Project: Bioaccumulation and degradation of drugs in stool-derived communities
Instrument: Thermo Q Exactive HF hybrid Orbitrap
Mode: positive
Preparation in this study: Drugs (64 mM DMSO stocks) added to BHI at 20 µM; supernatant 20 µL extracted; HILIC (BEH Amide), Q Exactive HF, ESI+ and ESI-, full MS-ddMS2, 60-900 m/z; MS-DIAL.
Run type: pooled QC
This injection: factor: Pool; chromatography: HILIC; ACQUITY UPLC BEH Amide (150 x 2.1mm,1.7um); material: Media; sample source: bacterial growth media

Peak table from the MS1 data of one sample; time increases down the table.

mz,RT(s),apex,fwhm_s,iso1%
81.0175,80,3.1e6,13,-
201.1235,81,1.7e6,9,-
127.1232,81,1.4e6,7,-
107.0706,81,9.5e5,64,-
125.1075,81,8.1e5,8,-
449.2374,81,5.8e5,9,-
273.1598,81,5.7e5,18,-
109.0763,81,2.3e6,24,-
172.0969,81,6.4e5,12,-
161.0922,82,3.0e6,5,-
251.1028,82,9.2e5,8,-
257.1134,82,7.3e5,6,-
169.1337,82,6.9e5,10,-
286.1763,82,4.9e5,11,-
119.0899,82,3.7e5,8,-
252.1093,82,4.4e6,7,-
170.1289,82,2.2e6,9,-
201.1024,82,2.0e6,7,-
190.1075,82,1.7e6,8,-
197.0922,82,1.2e6,7,-
180.0881,82,6.5e5,6,-
168.1213,82,5.8e5,9,-
253.1911,82,9.5e5,11,-
136.0619,82,9.3e5,8,-
397.2448,82,9.2e5,7,21
184.0970,82,6.9e5,11,-
115.0869,82,6.5e5,5,-
255.1341,82,5.6e5,8,-
249.0841,82,5.6e5,3,-
143.0816,82,4.1e5,7,-
322.0486,83,1.4e6,6,15
507.1179,83,6.5e5,4,-
125.0711,83,3.3e6,19,-
253.1121,84,4.2e5,7,-
299.2030,84,6.4e5,11,-
414.2429,84,4.2e5,12,-
316.1293,85,1.6e6,6,20
435.2217,85,1.0e6,8,-
492.1180,85,9.3e5,5,26
306.1607,85,6.6e5,11,-
195.0766,85,4.4e6,7,-
156.1020,85,4.7e5,12,-
234.0850,85,3.5e6,7,11
453.2710,85,3.8e5,22,-
128.0820,86,3.1e6,7,-
193.1337,86,9.9e5,13,-
142.0976,86,8.1e5,7,-
253.1450,86,7.6e5,11,20
315.2089,86,4.4e5,13,-
299.0325,86,4.3e5,6,-
163.1482,87,4.2e6,9,14
413.2396,87,1.8e6,11,-
246.1126,87,1.1e6,9,-
430.2669,87,5.3e5,11,-
196.0799,87,5.3e5,8,-
263.1504,87,5.2e5,17,-
107.0859,87,4.8e5,6,-
127.0616,87,8.7e5,4,-
390.2026,87,4.4e5,9,-
128.0455,87,4.2e5,6,-
110.0352,87,9.3e5,7,-
213.1003,87,7.4e5,6,-
186.0761,87,6.3e5,11,-
218.1024,88,4.1e6,5,11
125.0711,88,4.0e6,20,-
312.0279,88,1.2e6,7,-
292.1815,88,4.2e5,12,-
215.1025,88,1.7e6,16,-
200.0918,88,1.2e6,13,-
248.1030,88,1.1e6,7,-
127.0616,88,6.7e5,3,-
572.3082,88,6.4e5,10,41
287.1754,88,5.5e5,7,-
335.0981,88,4.6e5,11,-
74.0969,89,4.6e6,33,-
395.1599,89,7.6e5,4,-
307.1501,89,5.7e5,13,-
222.0874,89,5.4e5,8,-
225.1598,89,1.7e6,8,14
182.1289,89,4.8e5,7,-
312.1344,89,2.0e6,11,-
206.0458,89,1.1e6,9,-
127.0392,90,1.0e6,9,-
178.0976,91,1.5e6,9,-
218.0847,91,7.5e5,9,-
338.3419,91,4.2e5,46,-
104.1073,91,3.7e6,5,-
267.0775,91,6.7e5,10,-
198.0874,91,6.4e5,6,-
181.0608,92,1.3e6,6,-
287.1635,92,6.4e5,5,-
104.1073,92,4.5e6,3,6
130.0864,92,3.8e6,9,8
154.0863,92,3.0e6,8,8
197.1730,92,2.5e6,116,8
84.0812,92,2.0e6,15,-
118.1229,92,1.7e6,7,-
290.1537,92,1.5e6,6,18
230.0482,92,1.4e6,6,-
142.1227,92,1.4e6,10,-
